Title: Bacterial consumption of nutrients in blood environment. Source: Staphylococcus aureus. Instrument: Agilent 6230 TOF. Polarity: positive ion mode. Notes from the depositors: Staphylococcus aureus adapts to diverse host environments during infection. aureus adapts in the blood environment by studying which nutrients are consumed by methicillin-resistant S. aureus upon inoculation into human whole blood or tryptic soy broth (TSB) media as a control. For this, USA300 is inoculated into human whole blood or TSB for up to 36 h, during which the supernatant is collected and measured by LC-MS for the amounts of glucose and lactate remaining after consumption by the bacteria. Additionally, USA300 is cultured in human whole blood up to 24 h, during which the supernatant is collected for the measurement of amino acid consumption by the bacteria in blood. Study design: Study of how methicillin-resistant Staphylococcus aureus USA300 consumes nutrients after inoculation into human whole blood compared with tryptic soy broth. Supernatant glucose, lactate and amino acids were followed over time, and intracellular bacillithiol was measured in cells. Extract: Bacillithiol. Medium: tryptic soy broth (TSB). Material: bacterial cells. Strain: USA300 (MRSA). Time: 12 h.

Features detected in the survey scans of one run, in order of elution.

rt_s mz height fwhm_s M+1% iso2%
341 614.618 1.4e4 8 46 -
341 884.586 1.3e4 18 53 -
341 496.198 1.2e4 9 - -
341 408.152 1.2e4 8 - -
341 710.125 1.0e4 8 52 -
341 218.110 8.2e3 4 - -
342 226.090 1.9e4 5 - -
342 347.211 1.8e4 7 - -
342 321.132 1.4e4 4 - -
342 202.216 1.4e4 5 - -
342 86.036 1.3e4 7 - -
342 336.162 1.2e4 5 - -
342 328.227 1.2e4 15 - -
342 732.107 1.1e4 10 - -
342 647.591 1.0e4 10 - -
342 235.141 8.8e3 8 - -
342 816.622 8.5e3 8 - -
342 898.600 7.6e3 14 - -
342 319.126 6.8e3 4 - -
342 514.215 5.9e3 5 - -
343 427.204 1.1e4 7 - -
343 515.217 8.3e3 6 - -
343 337.155 6.8e3 10 - -
344 297.065 2.8e4 29 - -
344 212.111 1.4e4 10 - -
344 186.119 9.5e3 8 - -
344 507.235 8.3e3 5 - -
344 358.228 5.6e3 7 - -
345 409.191 2.8e4 31 27 24
345 233.057 2.5e4 16 - -
345 184.079 2.4e4 7 - -
345 596.045 2.2e4 15 20 -
345 765.078 1.9e4 13 27 -
345 279.142 1.7e4 9 - -
345 377.186 1.6e4 5 - -
345 404.237 1.6e4 9 - -
345 250.073 1.6e4 15 - -
345 478.257 9.1e3 5 - -
345 192.125 8.9e3 7 - -
345 302.123 7.6e3 9 - -
345 280.139 7.4e3 16 - -
345 299.064 6.1e3 16 - -
345 185.112 5.6e3 8 - -
346 466.226 1.6e4 7 - -
346 140.143 1.4e4 10 - -
346 393.243 1.3e4 6 - -
346 576.390 1.1e4 8 - -
346 584.312 1.1e4 9 - -
346 911.466 1.0e4 11 62 -
346 200.108 9.4e3 5 - -
346 394.249 8.9e3 86 - -
346 273.172 7.1e3 7 - -
346 956.091 5.8e3 11 - -
346 418.262 5.6e3 22 - -
347 787.059 1.2e4 13 - -
347 780.530 8.3e3 8 - -
347 356.199 7.7e3 8 - -
348 55.054 3.8e4 11 - -
348 57.059 1.9e4 10 - -
348 773.533 7.8e3 26 65 -
348 184.172 7.5e3 19 - -
348 115.086 6.5e3 17 - -
349 165.111 1.5e4 26 - -
349 343.181 1.2e4 6 - -
349 196.100 1.0e4 13 - -
349 734.471 1.0e4 10 50 -
349 395.178 6.5e3 13 - -
349 565.366 6.4e3 18 - -
349 356.291 5.6e3 13 - -
350 84.080 3.0e4 19 - -
350 846.568 2.0e4 11 49 -
350 154.124 1.5e4 10 - -
350 249.989 1.2e4 6 - -
350 271.972 8.8e3 4 - -
350 562.259 5.6e3 19 - -
350 504.296 5.5e3 7 - -
351 152.071 2.5e4 19 - -
351 138.052 2.4e4 19 - -
351 173.033 2.1e4 12 - -
351 166.091 1.7e4 15 - -
351 125.061 1.6e4 18 - -
351 185.120 1.0e4 8 - -
351 400.313 9.8e3 11 - -
351 133.131 9.2e3 16 - -
351 319.232 6.2e3 13 - -
352 263.108 4.6e4 12 - -
352 80.948 2.2e4 18 - -
352 180.020 1.7e4 18 - -
352 696.639 1.6e4 10 47 -
352 173.080 1.1e4 16 - -
352 151.086 1.1e4 18 - -
352 170.155 9.5e3 18 - -
352 277.196 9.0e3 10 - -
352 618.408 8.8e3 8 - -
352 242.168 8.4e3 10 - -
352 228.138 7.8e3 12 - -
352 344.227 7.2e3 5 - -
352 655.035 7.2e3 17 - -
352 520.340 7.0e3 52 - -
352 99.042 6.6e3 9 - -
